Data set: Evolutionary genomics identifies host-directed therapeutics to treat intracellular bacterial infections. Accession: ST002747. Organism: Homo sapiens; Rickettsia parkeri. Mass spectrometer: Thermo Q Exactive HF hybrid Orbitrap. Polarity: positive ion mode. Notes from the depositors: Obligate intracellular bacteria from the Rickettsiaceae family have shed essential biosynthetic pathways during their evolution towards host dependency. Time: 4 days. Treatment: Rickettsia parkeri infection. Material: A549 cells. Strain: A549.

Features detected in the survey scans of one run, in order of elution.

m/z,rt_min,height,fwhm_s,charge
268.1039,0.40,1.6e6,1,-
231.0838,0.40,9.8e5,3,-
337.2345,0.42,1.7e6,3,1
275.1097,0.42,8.4e5,3,-
362.9258,0.42,1.0e7,2,-
498.9008,0.42,7.1e6,2,-
566.8882,0.42,4.8e6,2,-
294.9385,0.42,4.0e6,2,-
634.8756,0.42,3.1e6,2,-
422.1641,0.42,2.0e6,2,1
702.8630,0.42,1.8e6,2,-
474.9398,0.42,1.7e6,2,-
770.8500,0.42,1.6e6,2,-
221.1697,0.42,1.3e6,2,2
838.8373,0.42,1.2e6,2,-
406.9522,0.42,1.1e6,1,-
353.1568,0.42,1.1e6,6,1
542.9272,0.42,1.1e6,2,-
309.1305,0.42,1.1e6,5,1
906.8251,0.42,9.1e5,1,-
610.9141,0.42,7.7e5,2,-
476.3061,0.42,7.5e5,6,-
359.2399,0.43,5.1e6,2,1
305.1568,0.43,4.2e6,2,1
388.2538,0.43,3.5e6,6,-
233.0785,0.43,3.2e6,2,1
270.9774,0.43,3.0e6,2,-
349.1829,0.43,3.0e6,2,-
441.3321,0.43,2.9e6,2,1
344.2276,0.43,2.6e6,6,1
393.2091,0.43,2.3e6,2,1
432.2800,0.43,1.6e6,6,1
277.1046,0.43,1.4e6,2,-
302.2183,0.43,1.3e6,2,1
375.2141,0.43,1.2e6,2,-
409.1832,0.43,1.1e6,2,-
365.1572,0.43,1.1e6,2,-
331.2087,0.43,1.1e6,2,-
437.2356,0.43,1.1e6,2,-
425.2870,0.43,1.0e6,2,1
275.1463,0.43,9.2e5,2,-
242.9253,0.43,8.0e5,2,-
239.1488,0.44,3.1e6,6,1
283.1749,0.44,1.4e6,6,1
231.1202,0.44,1.2e6,4,-
322.1735,0.44,1.2e6,3,-
296.1579,0.44,8.6e5,3,-
338.1473,0.44,8.5e5,2,-
351.0990,0.44,8.0e5,3,-
511.3549,0.45,1.9e6,2,1
225.1209,0.45,1.8e6,2,-
261.1115,0.45,1.7e6,3,-
265.1863,0.45,1.6e6,2,-
302.1961,0.45,1.5e6,5,1
324.1891,0.45,1.7e6,3,-
239.1367,0.45,1.5e6,3,-
259.1052,0.45,1.0e6,3,-
316.2117,0.46,4.4e6,4,1
354.1786,0.46,1.4e6,3,-
299.0890,0.46,1.0e6,3,-
283.1149,0.46,9.5e5,3,-
368.1942,0.46,8.2e5,3,-
245.1358,0.46,7.4e5,3,-
338.2047,0.47,3.6e6,3,1
345.1309,0.47,2.7e6,3,1
352.2203,0.47,2.1e6,3,1
271.1150,0.47,1.9e6,3,-
281.1834,0.47,1.8e6,2,-
357.1309,0.47,1.6e6,3,-
287.0889,0.47,1.4e6,3,-
267.1677,0.47,1.3e6,3,-
361.1256,0.47,1.1e6,3,-
295.1150,0.47,9.1e5,3,-
372.1892,0.47,9.0e5,3,-
343.1151,0.47,8.8e5,2,-
355.1153,0.47,7.9e5,3,-
267.1202,0.47,7.7e5,3,-
341.1568,0.47,2.7e6,3,1
345.1515,0.47,1.8e6,3,-
327.1412,0.47,1.6e6,3,-
415.3026,0.47,1.5e6,3,-
259.2014,0.47,1.2e6,3,-
311.1464,0.47,1.2e6,3,-
285.1312,0.47,1.1e6,3,-
245.1858,0.47,1.1e6,3,-
315.1676,0.47,9.9e5,2,-
387.1987,0.47,9.3e5,6,-
357.1518,0.47,9.3e5,3,-
279.1201,0.47,9.1e5,3,-
339.1206,0.47,8.9e5,2,-
274.1638,0.47,7.8e5,3,-
395.1677,0.47,7.7e5,3,-
419.1676,0.47,7.6e5,3,-
337.1254,0.47,7.5e5,3,-
401.1571,0.47,7.5e5,3,-
300.1987,0.48,7.5e6,3,2
329.1568,0.48,6.2e6,3,1
273.1670,0.48,2.9e6,3,-
567.3641,0.48,1.7e6,3,1
455.2254,0.48,1.6e6,6,1
397.1832,0.48,1.5e6,6,-
323.1463,0.48,1.5e6,3,-
381.1883,0.48,1.5e6,8,1
313.1619,0.48,1.3e6,4,-
339.1413,0.48,1.2e6,3,1
325.1621,0.48,1.0e6,5,1
413.1782,0.48,9.4e5,5,1
343.1730,0.48,9.0e5,4,-
383.1676,0.48,9.0e5,6,1
471.2201,0.48,8.6e5,6,-
555.3639,0.48,8.1e5,3,-
504.3489,0.48,8.0e5,4,2
367.1727,0.48,7.4e5,8,-
526.3612,0.49,8.2e6,4,2
351.2430,0.49,2.9e6,4,3
434.7800,0.49,2.6e6,3,2
403.1937,0.49,2.1e6,3,1
415.1939,0.49,1.2e6,3,-
399.1990,0.49,1.0e6,6,-
585.3747,0.49,7.8e5,3,1
768.5369,0.49,3.0e6,3,1
318.1909,0.49,2.0e6,4,1
256.8503,0.49,1.6e6,3,3
456.7930,0.49,1.1e6,3,2
362.7588,0.49,1.1e6,4,2
336.2014,0.49,8.9e5,4,-
251.1852,0.50,2.4e6,3,-
352.2328,0.50,1.6e6,3,-
364.2330,0.50,1.3e6,6,-
380.2278,0.50,9.1e5,7,-
332.2062,0.50,8.8e5,5,-
360.2014,0.50,7.6e5,5,-
346.2222,0.51,1.9e6,5,-
334.2221,0.52,2.1e6,2,-
392.2643,0.52,1.5e6,9,-
406.2438,0.52,1.3e6,6,1
331.2089,0.52,1.3e6,2,-
436.2541,0.52,1.3e6,4,1
348.2378,0.52,1.3e6,3,-
418.2434,0.52,1.3e6,5,-
374.2172,0.52,1.2e6,4,1
388.2329,0.52,1.1e6,5,-
320.2065,0.52,1.0e6,3,-
404.2276,0.52,8.6e5,6,-
422.2750,0.52,8.0e5,5,-
408.2229,0.52,7.5e5,4,-
358.2220,0.52,7.4e5,5,-
244.1906,0.52,6.5e6,2,1
309.2268,0.52,5.0e6,2,1
266.1725,0.52,3.2e6,2,-
362.2171,0.52,2.4e6,3,1
420.2591,0.52,2.1e6,4,1
334.1857,0.52,2.0e6,3,-
392.2277,0.52,1.8e6,6,1
376.2328,0.52,1.7e6,6,1
247.1109,0.52,1.2e6,2,-
462.2696,0.52,1.2e6,4,-
360.2377,0.52,1.2e6,4,1
448.2905,0.52,1.1e6,10,-
289.2483,0.52,1.0e6,2,-
402.2485,0.52,9.9e5,6,-
450.2697,0.52,9.9e5,6,1
446.2748,0.52,9.6e5,9,-
432.2594,0.52,9.3e5,6,-
448.2541,0.52,9.2e5,5,1
529.3122,0.52,9.0e5,2,-
424.2541,0.52,9.0e5,5,-
434.2383,0.52,8.4e5,5,-
374.2536,0.52,8.2e5,6,-
390.2124,0.52,8.0e5,5,-
460.2903,0.52,7.7e5,9,-
576.3692,0.53,7.3e6,2,2
882.5683,0.53,2.7e6,2,1
401.1781,0.53,1.0e6,6,-
418.2796,0.53,9.9e5,6,1
476.2856,0.53,8.7e5,6,-
405.7771,0.53,7.6e5,2,-
404.2641,0.54,2.1e6,5,1
390.2485,0.54,1.7e6,5,1
384.5816,0.54,1.4e6,3,3
427.2803,0.54,1.3e6,3,1
478.3010,0.54,1.1e6,4,1
464.2855,0.54,1.1e6,6,1
459.2198,0.54,1.1e6,7,-
441.2095,0.54,9.9e5,9,1
434.2749,0.54,9.8e5,6,-
462.3062,0.54,8.8e5,7,1
446.3112,0.54,8.2e5,5,1
1151.7312,0.54,7.7e5,2,1
482.2958,0.54,7.4e5,4,-
388.2691,0.55,8.8e5,8,1
425.2146,0.55,8.3e5,11,1
350.2171,0.55,2.4e6,3,1
384.2955,0.55,1.9e6,2,1
393.2844,0.55,8.9e5,3,-
406.2801,0.55,8.3e5,6,-
367.2688,0.55,7.8e5,2,-
322.1857,0.55,7.6e5,3,-
408.2591,0.56,2.4e6,6,1
466.3011,0.56,1.1e6,6,1
